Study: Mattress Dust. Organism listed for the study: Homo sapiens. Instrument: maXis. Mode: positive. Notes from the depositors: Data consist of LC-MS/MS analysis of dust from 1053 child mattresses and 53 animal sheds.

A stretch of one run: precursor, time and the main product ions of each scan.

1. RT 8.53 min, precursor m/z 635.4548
#mz,int
319.193,452
320.196,102
337.204,999
338.207,170
339.189,106
355.215,296
356.219,120
373.220,60
617.450,39

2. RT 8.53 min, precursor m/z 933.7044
#mz,int
319.194,267
320.196,72
337.204,999
338.208,215
339.190,208
340.190,35
351.179,29
355.215,604
356.218,163
373.226,208
374.230,60
599.433,79
600.437,39
613.410,40
617.441,199
618.449,96
619.449,33
631.425,32
632.420,33
635.455,529
636.455,225
637.457,75

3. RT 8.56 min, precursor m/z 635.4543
#mz,int
319.193,555
320.196,86
335.124,75
337.203,999
338.207,202
339.191,50
355.214,334
356.218,82
373.224,128
374.232,42

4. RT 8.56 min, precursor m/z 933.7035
#mz,int
319.194,439
320.197,158
337.205,999
338.208,262
339.190,162
351.181,81
355.214,913
356.218,189
357.217,53
373.226,419
374.229,79
599.437,152
600.436,82
617.445,479
618.445,138
619.453,63
635.454,714
636.459,350
637.465,52

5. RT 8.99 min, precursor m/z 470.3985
#mz,int
182.118,34
194.118,80
264.269,37
468.379,26
470.399,999

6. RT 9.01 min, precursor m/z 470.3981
#mz,int
182.119,44
194.116,46
468.382,26
470.399,999

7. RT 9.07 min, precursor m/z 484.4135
#mz,int
196.131,43
208.131,71
484.413,999

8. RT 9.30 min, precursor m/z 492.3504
#mz,int
190.049,64
204.067,140
216.068,166
217.071,41
492.350,999

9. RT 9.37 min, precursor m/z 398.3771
#mz,int
96.078,62
108.080,160
110.097,51
122.098,113
396.321,81
396.358,63
398.376,999

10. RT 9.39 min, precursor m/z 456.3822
#mz,int
122.096,69
168.101,80
180.101,245
194.115,61
339.319,55
456.382,999

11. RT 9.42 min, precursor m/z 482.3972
#mz,int
194.119,59
206.117,45
480.384,34
482.399,999

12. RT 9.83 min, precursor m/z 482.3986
#mz,int
150.129,36
194.117,44
196.131,39
206.119,51
207.122,32
208.132,131
482.400,999

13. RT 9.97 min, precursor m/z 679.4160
#mz,int
399.282,38
488.481,48
506.494,34
634.580,45
677.407,64
677.566,36
679.417,999

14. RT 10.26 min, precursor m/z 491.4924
#mz,int
305.294,55
473.480,151
474.485,59
491.492,999

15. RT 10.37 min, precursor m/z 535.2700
#mz,int
104.107,39
184.071,32
256.131,30
463.281,31
476.257,65
508.276,35
532.414,118
533.416,156
535.269,999

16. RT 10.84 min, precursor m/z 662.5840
#mz,int
660.566,115
662.587,999

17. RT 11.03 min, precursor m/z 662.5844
#mz,int
386.310,29
660.570,609
662.585,999

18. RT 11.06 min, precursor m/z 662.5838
#mz,int
276.227,34
660.569,863
662.584,999

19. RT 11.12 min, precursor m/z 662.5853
#mz,int
660.570,735
662.584,999

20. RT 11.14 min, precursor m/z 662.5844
#mz,int
128.144,67
660.570,753
662.585,999

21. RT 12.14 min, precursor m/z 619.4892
#mz,int
321.237,127
599.591,54
617.593,77
619.490,999

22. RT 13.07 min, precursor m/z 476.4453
#mz,int
109.102,11
135.117,15
240.231,12
254.283,166
280.263,569
444.456,12
462.466,999
463.467,11
476.445,40

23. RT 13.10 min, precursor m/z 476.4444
#mz,int
95.085,10
109.101,25
123.119,12
127.111,16
189.163,12
222.221,12
224.237,55
240.231,50
254.284,136
280.263,641
444.455,18
462.467,999
463.465,13
476.445,18
